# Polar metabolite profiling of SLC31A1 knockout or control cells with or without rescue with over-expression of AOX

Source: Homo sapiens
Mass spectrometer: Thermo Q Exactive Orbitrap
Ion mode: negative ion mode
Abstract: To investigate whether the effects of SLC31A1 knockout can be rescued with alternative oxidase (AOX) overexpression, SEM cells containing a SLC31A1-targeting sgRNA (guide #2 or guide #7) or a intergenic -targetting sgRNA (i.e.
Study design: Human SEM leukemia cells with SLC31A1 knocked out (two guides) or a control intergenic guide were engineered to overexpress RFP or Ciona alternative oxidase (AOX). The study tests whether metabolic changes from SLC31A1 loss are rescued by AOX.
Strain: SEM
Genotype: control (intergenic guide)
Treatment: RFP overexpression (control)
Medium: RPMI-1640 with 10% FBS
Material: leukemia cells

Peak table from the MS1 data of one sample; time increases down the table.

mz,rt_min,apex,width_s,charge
347.035,2.67,1.3e5,14,1
649.988,2.67,1.1e5,18,-
668.970,2.67,9.0e4,18,-
297.026,2.67,8.5e4,7,-
242.013,2.67,6.3e5,17,-
227.021,2.67,3.7e5,17,-
149.000,2.67,3.7e5,53,-
148.999,2.67,3.6e5,38,-
148.024,2.67,2.5e5,68,-
454.969,2.67,1.9e5,18,1
364.988,2.67,1.8e5,12,-
349.009,2.67,1.8e5,14,-
847.007,2.67,1.4e5,9,1
248.080,2.67,9.0e4,5,-
147.987,2.67,7.9e4,27,-
157.051,2.67,7.4e4,23,-
131.071,2.67,7.3e4,29,-
114.056,2.67,7.0e4,12,-
334.018,2.70,2.2e5,18,-
228.014,2.70,1.8e5,15,-
130.931,2.70,1.8e5,20,-
381.013,2.70,1.5e5,17,-
265.029,2.70,1.2e5,16,-
151.001,2.70,1.2e5,12,-
180.013,2.70,9.6e4,11,-
154.088,2.70,8.1e4,24,-
137.941,2.70,7.5e4,30,-
243.016,2.70,7.5e4,14,-
420.034,2.70,7.0e4,10,-
353.050,2.72,2.5e5,17,1
121.030,2.72,9.4e5,36,-
128.035,2.72,4.8e5,126,-
101.061,2.72,4.6e5,18,-
84.009,2.72,7.6e4,18,-
96.009,2.75,9.3e4,14,-
310.003,2.75,8.5e4,4,-
179.000,2.77,3.8e5,18,-
190.055,2.77,1.7e5,20,-
533.993,2.77,1.3e5,15,-
112.999,2.77,9.9e4,44,-
194.007,2.77,9.8e4,18,-
122.033,2.77,8.0e4,9,-
492.877,2.79,1.1e5,26,1
224.978,2.80,6.6e5,60,-
148.988,2.80,4.3e5,23,-
179.989,2.80,3.4e5,69,-
547.963,2.80,3.2e5,12,1
446.940,2.80,1.1e5,6,-
415.008,2.80,9.6e4,23,-
287.041,2.80,9.4e4,11,-
399.058,2.80,9.2e4,21,-
196.007,2.80,9.0e4,33,-
88.988,2.80,8.7e4,11,-
142.999,2.80,7.9e4,8,-
521.992,2.80,7.8e4,17,-
71.890,2.80,7.8e4,11,-
116.014,2.80,7.5e4,21,-
169.087,2.80,7.0e4,14,-
122.003,2.82,7.7e5,75,-
490.882,2.82,4.1e5,38,-
149.994,2.82,3.9e5,63,-
382.974,2.82,2.7e5,24,-
378.988,2.82,2.6e5,21,-
178.928,2.82,2.0e5,12,-
383.966,2.82,1.8e5,11,-
174.997,2.82,1.5e5,41,-
223.980,2.82,1.2e5,38,-
132.930,2.82,9.0e4,24,-
73.029,2.82,7.5e4,15,-
127.040,2.82,7.0e4,9,-
448.967,2.85,1.1e6,56,-
366.971,2.85,4.3e5,18,-
149.001,2.85,3.7e5,30,-
320.973,2.85,2.6e5,18,-
124.003,2.85,2.0e5,47,-
123.010,2.85,1.9e5,12,-
333.092,2.85,1.7e5,8,1
98.025,2.85,1.6e5,68,-
213.041,2.85,1.2e5,18,-
480.892,2.85,1.1e5,9,-
138.002,2.85,1.0e5,45,-
223.025,2.85,9.7e4,15,-
491.884,2.85,8.5e4,28,-
137.024,2.87,2.1e5,30,-
321.966,2.87,1.4e5,15,-
109.041,2.87,1.1e5,17,-
180.999,2.87,1.1e5,17,-
194.988,2.87,7.7e4,24,-
122.991,2.90,1.4e6,8,-
209.003,2.90,1.0e5,36,-
158.127,2.90,8.0e4,11,-
461.908,2.92,3.7e5,27,-
123.010,2.92,1.4e5,8,-
186.114,2.92,1.3e5,15,-
141.020,2.92,9.7e4,18,-
279.045,2.92,8.7e4,14,-
100.040,2.92,7.4e4,6,-
244.986,2.92,6.9e4,3,-
167.994,2.95,7.4e5,18,-
179.000,2.95,4.3e5,17,-
257.031,2.95,3.8e5,14,-
96.977,2.95,1.5e5,14,-
186.005,2.95,1.2e5,11,-
204.981,2.95,1.1e5,11,-
146.025,2.95,8.8e4,11,-
88.988,2.95,7.7e4,6,-
238.072,2.95,6.8e4,6,-
124.992,2.97,1.4e6,17,-
166.999,2.97,5.3e5,18,-
290.979,2.97,2.5e5,26,-
106.996,2.97,1.3e5,5,-
171.067,2.97,1.0e5,62,-
164.036,2.97,9.0e4,14,-
139.004,2.97,8.7e4,9,-
374.245,2.97,8.4e4,12,-
150.986,3.00,2.9e5,27,-
94.996,3.00,2.4e5,6,-
332.007,3.00,2.3e5,12,-
381.013,3.00,1.7e5,6,-
334.017,3.00,1.6e5,11,-
347.034,3.00,1.4e5,9,-
96.970,3.00,1.2e5,54,-
99.020,3.00,9.0e4,8,-
151.964,3.02,8.4e5,39,-
123.009,3.02,6.7e5,8,-
168.966,3.02,3.8e5,32,-
148.988,3.02,3.3e5,23,-
179.056,3.02,2.5e5,6,-
149.991,3.02,2.2e5,57,-
672.911,3.02,1.4e5,13,-
275.988,3.02,1.3e5,18,-
166.015,3.02,1.3e5,27,-
325.021,3.02,1.0e5,12,-
248.080,3.02,9.0e4,6,-
364.989,3.04,1.8e5,31,-
136.994,3.05,1.0e6,59,-
396.999,3.05,7.5e5,29,-
184.952,3.05,3.4e5,7,-
216.933,3.05,2.9e5,27,-
349.010,3.05,2.2e5,11,-
169.015,3.05,2.2e5,16,-
427.174,3.05,2.2e5,6,-
121.983,3.05,2.2e5,62,-
462.901,3.05,1.9e5,21,-
127.968,3.05,1.9e5,15,-
552.935,3.05,1.8e5,9,-
96.999,3.05,1.7e5,7,-
151.000,3.05,1.7e5,12,-
83.991,3.05,1.5e5,10,-
112.999,3.05,1.4e5,7,-
265.029,3.05,1.3e5,12,-
792.546,3.05,1.1e5,10,-
492.877,3.05,1.0e5,6,-
425.997,3.07,1.8e5,13,-
89.024,3.07,1.1e6,15,-
135.030,3.07,9.6e5,19,-
117.019,3.07,8.9e5,19,-
161.009,3.07,5.8e5,18,-
71.014,3.07,2.6e5,16,-
106.996,3.07,2.3e5,7,-
426.707,3.07,2.1e5,6,-
148.946,3.07,1.6e5,9,-
276.980,3.07,1.4e5,6,-
99.045,3.07,8.6e4,14,-
152.972,3.10,1.2e6,36,-
87.045,3.10,2.8e5,15,-
148.989,3.10,2.7e5,7,-
186.965,3.10,2.2e5,15,-
153.986,3.10,1.9e5,9,-
157.962,3.10,1.6e5,9,-
262.962,3.10,9.7e4,3,-
263.955,3.10,9.0e4,9,-
274.984,3.12,1.0e6,27,-
366.979,3.12,5.3e5,27,-
426.985,3.12,5.2e5,9,-
122.995,3.12,7.0e5,62,-
184.970,3.12,3.9e5,9,-
426.899,3.12,3.8e5,9,-
367.971,3.12,3.7e5,28,-
76.970,3.12,3.5e5,95,-
165.993,3.12,3.4e5,66,-
876.871,3.12,3.2e5,12,-
448.921,3.12,3.2e5,16,-
414.920,3.12,2.6e5,16,-
138.002,3.12,1.7e5,10,-
188.953,3.12,1.7e5,10,-
404.930,3.12,1.3e5,13,-
155.989,3.12,1.1e5,7,-
352.971,3.12,6.8e4,10,-
426.968,3.15,9.9e5,21,-
184.953,3.15,4.3e5,10,-
426.976,3.15,3.9e5,10,-
153.989,3.15,3.4e5,13,-
151.998,3.15,3.0e5,65,-
133.051,3.15,3.0e5,13,-
322.981,3.15,2.5e5,26,-
127.004,3.15,2.4e5,54,-
162.993,3.15,2.1e5,62,-
125.988,3.15,1.8e5,10,-
145.051,3.15,1.7e5,13,-
148.945,3.15,1.3e5,6,-
91.022,3.17,5.2e5,138,-
171.030,3.17,2.0e5,15,-
221.022,3.17,1.6e5,5,-
185.028,3.17,1.5e5,12,-
243.051,3.17,9.9e4,6,-
82.984,3.17,8.4e4,6,-
339.961,3.19,1.0e6,19,-
430.930,3.19,8.7e5,28,-
161.036,3.20,4.7e5,9,-
178.985,3.20,4.6e5,15,-
148.988,3.20,3.8e5,12,-
157.983,3.20,3.5e5,12,-
200.956,3.20,3.2e5,19,-
141.955,3.20,2.6e5,18,-
199.171,3.20,2.2e5,6,-
140.971,3.20,1.6e5,13,-
262.962,3.20,1.2e5,3,-
170.958,3.22,1.5e6,24,-
291.957,3.22,1.5e6,36,-
185.961,3.22,1.1e6,25,-
136.994,3.22,9.8e5,21,-
426.913,3.22,8.4e5,18,-
155.963,3.22,6.0e5,18,-
94.996,3.22,4.5e5,13,-
384.944,3.22,4.2e5,19,-
392.987,3.22,3.6e5,27,-
92.014,3.22,3.2e5,16,-
106.736,3.22,3.0e5,18,-
115.004,3.22,2.8e5,4,-
269.031,3.22,2.8e5,3,-
113.960,3.22,1.9e5,15,-
293.968,3.24,1.4e6,33,-
398.002,3.24,1.3e5,28,-
340.954,3.25,1.1e6,21,1
123.999,3.25,1.0e6,6,-
128.964,3.25,1.0e6,34,-
106.996,3.25,7.3e5,6,-
153.007,3.25,6.5e5,27,-
212.965,3.25,4.3e5,15,-
229.954,3.25,3.8e5,19,-
145.014,3.25,3.7e5,119,-
85.030,3.25,2.8e5,42,-
109.987,3.25,2.2e5,12,-
335.947,3.25,1.8e5,13,-
127.972,3.27,6.9e5,24,-
75.009,3.27,6.4e5,111,-
290.957,3.27,3.7e5,16,-
139.023,3.27,3.1e5,6,-
108.995,3.27,2.2e5,18,-
73.030,3.30,8.4e5,12,-
302.967,3.30,4.8e5,24,-
416.947,3.30,4.5e5,7,-
126.990,3.30,4.1e5,4,-
106.996,3.32,1.0e6,6,-
136.004,3.32,6.5e5,24,-
139.964,3.32,5.3e5,22,-
228.008,3.32,3.4e5,6,-
258.090,3.35,1.5e6,6,-
114.968,3.35,7.0e5,27,-
383.951,3.35,6.4e5,18,-
520.964,3.35,5.9e5,15,-
619.961,3.37,5.0e5,6,-
823.917,3.37,1.3e6,18,1
154.993,3.37,1.1e6,10,-
812.924,3.37,8.5e5,10,-
167.988,3.37,6.1e5,19,-
120.009,3.37,5.5e5,75,-
153.988,3.40,1.2e6,10,-
87.996,3.40,7.1e5,6,-
353.975,3.42,1.0e6,10,-
618.958,3.45,1.3e6,25,-
139.023,3.45,1.1e6,12,-
261.959,3.45,8.5e5,28,-
156.966,3.45,7.5e5,27,-
235.978,3.45,7.4e5,9,-
241.975,3.47,5.9e5,4,-
234.970,3.47,7.9e5,6,-
258.026,3.49,9.2e5,7,-
243.985,3.50,1.4e6,10,-
87.996,3.50,8.5e5,9,-
306.956,3.52,1.2e6,9,-
138.991,3.52,1.4e6,7,-
140.991,3.52,1.0e6,7,-
112.987,3.52,9.6e5,15,-
228.997,3.52,5.7e5,7,-
310.977,3.52,5.7e5,10,-
257.936,3.54,1.4e6,3,-
200.983,3.55,9.4e5,6,-
80.965,3.55,8.2e5,15,-
302.015,3.55,6.7e5,7,-
307.015,3.57,9.6e5,15,-
260.014,3.57,6.2e5,10,-
353.975,3.57,7.0e5,4,-
215.988,3.60,1.4e6,22,-
234.985,3.60,1.1e6,16,-
176.984,3.60,1.1e6,16,-
198.014,3.62,1.1e6,16,-
123.009,3.62,1.0e6,9,-
141.985,3.65,1.1e6,12,-
273.961,3.66,6.7e5,13,-
188.984,3.67,1.5e6,12,-
257.937,3.67,1.2e6,6,-
150.990,3.67,1.1e6,6,-
350.953,3.69,7.3e5,6,-
302.015,3.69,7.3e5,4,-
259.949,3.71,6.3e5,6,-
140.990,3.72,1.5e6,21,-
175.982,3.72,1.3e6,6,-
228.008,3.72,1.2e6,22,-
293.967,3.72,1.2e6,12,-
200.013,3.74,1.5e6,18,-
306.842,3.74,1.1e6,16,-
243.988,3.76,9.1e5,25,-
228.998,3.77,1.1e6,19,-
138.942,3.77,1.0e6,9,-
307.015,3.79,1.4e6,6,-
139.023,3.79,1.3e6,9,-
261.990,3.82,1.4e6,7,-
242.005,3.82,1.2e6,6,-
154.048,3.82,1.1e6,10,-
307.128,3.84,9.9e5,12,-
178.987,3.84,1.5e6,10,-
353.975,3.84,1.3e6,4,-
139.030,3.84,1.3e6,13,-
206.990,3.84,1.0e6,9,-
258.027,3.89,1.4e6,4,-
243.989,3.89,1.1e6,4,-
228.008,3.89,1.3e6,6,-
141.985,3.89,1.3e6,9,-
255.234,3.92,1.1e6,10,-
259.873,3.92,7.6e5,3,-
258.873,3.92,7.4e5,4,-
306.843,3.94,9.2e5,4,-
201.997,3.94,1.5e6,15,-
275.013,3.94,1.2e6,15,-
178.987,3.97,1.5e6,10,-
235.978,3.97,1.3e6,31,-
302.015,3.97,1.2e6,11,-
197.006,4.04,1.2e6,6,-
139.029,4.07,9.6e5,6,-
263.974,4.07,7.7e5,9,-
243.989,4.09,1.2e6,10,-
353.975,4.12,1.5e6,3,-
175.025,4.12,1.3e6,7,-
429.935,4.12,1.1e6,4,-
200.984,4.14,1.5e6,12,-
422.997,4.14,1.4e6,13,-
228.008,4.17,1.4e6,6,-
194.011,4.19,1.5e6,9,-
156.996,4.22,1.4e6,6,-
88.107,4.22,1.4e6,6,-
303.994,4.23,6.2e5,6,-
273.962,4.28,9.4e5,16,-
178.987,4.29,1.4e6,6,-
138.942,4.31,1.3e6,12,-
257.930,4.36,1.1e6,5,-
241.975,4.38,1.3e6,6,-
350.953,4.38,9.3e5,12,-
201.997,4.39,1.4e6,6,-
260.013,4.41,1.0e6,7,-
76.748,4.41,1.1e6,27,-
246.986,4.41,9.8e5,9,-
78.906,4.44,1.2e6,27,-
292.965,4.48,1.3e6,3,-
138.942,4.51,1.5e6,12,-
306.844,4.54,1.5e6,3,-
229.962,4.56,1.3e6,21,-
259.949,4.56,9.6e5,9,-
242.004,4.61,1.4e6,4,-
275.013,4.61,1.3e6,6,-
244.007,4.61,1.2e6,4,-
292.965,4.61,1.1e6,3,-
76.748,4.66,1.1e6,9,-
258.025,4.71,1.5e6,7,-
428.936,4.71,9.4e5,9,-
260.013,4.75,1.2e6,13,-
197.007,4.81,1.3e6,6,-
259.949,4.88,8.7e5,6,-
78.906,4.88,1.5e6,40,-
306.842,4.88,1.2e6,3,-
233.977,4.91,1.5e6,16,-
273.961,4.95,9.8e5,6,-
229.962,4.98,1.2e6,22,-
156.996,4.98,1.5e6,21,-
197.007,4.98,1.3e6,7,-
235.978,5.03,1.4e6,3,-
173.007,5.03,1.1e6,9,-
307.128,5.06,9.3e5,4,-
305.979,5.08,1.5e6,6,-
244.008,5.08,9.6e5,4,-
156.996,5.11,1.3e6,10,-
147.015,5.11,1.1e6,6,-
235.978,5.13,1.4e6,6,-
759.974,5.13,1.3e6,21,-
310.978,5.16,1.1e6,10,-
261.229,5.20,7.0e5,9,-
170.020,5.21,1.1e6,6,-
206.990,5.23,1.1e6,6,-
197.006,5.23,8.7e5,6,-
